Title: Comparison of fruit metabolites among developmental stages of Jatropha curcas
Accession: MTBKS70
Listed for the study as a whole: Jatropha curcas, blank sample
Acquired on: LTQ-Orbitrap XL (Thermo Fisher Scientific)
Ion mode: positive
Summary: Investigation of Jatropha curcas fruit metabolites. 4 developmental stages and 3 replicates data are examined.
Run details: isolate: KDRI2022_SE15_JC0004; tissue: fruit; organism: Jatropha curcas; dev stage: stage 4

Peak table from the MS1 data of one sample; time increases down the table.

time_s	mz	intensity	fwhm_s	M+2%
392	162.076	6.0e5	8	-
394	365.106	5.0e5	31	-
396	205.118	1.6e6	5	-
396	322.150	6.8e5	9	-
398	153.076	2.3e6	7	-
398	315.129	1.6e6	9	-
398	353.085	1.3e6	9	-
398	138.055	9.8e5	9	-
398	770.154	5.3e5	11	-
398	332.155	5.2e5	9	-
399	428.037	8.0e5	19	-
399	270.119	5.9e5	11	-
401	224.077	6.9e5	9	-
403	138.055	1.5e7	5	1
403	189.040	6.8e5	11	-
403	146.045	5.6e5	9	-
405	176.092	7.2e5	9	-
406	275.103	9.8e5	8	-
408	138.055	3.9e7	10	-
408	263.017	6.0e6	23	7
408	242.087	2.5e6	23	-
408	224.077	8.5e5	16	-
408	189.040	8.2e5	14	-
408	207.050	5.5e5	25	-
410	263.088	9.4e5	8	-
410	162.113	6.8e5	8	-
413	238.038	1.9e6	8	5
413	103.112	7.3e5	57	-
415	175.108	4.2e6	7	-
416	193.071	1.7e6	7	-
416	249.037	1.6e6	9	8
416	147.065	7.3e5	9	-
416	255.098	6.0e5	9	-
420	121.122	2.4e6	40	-
420	219.027	9.0e5	9	20
420	146.045	8.1e5	7	-
420	117.055	5.5e5	9	-
420	222.061	5.1e5	9	-
422	351.069	5.2e5	9	-
424	102.091	2.7e6	43	-
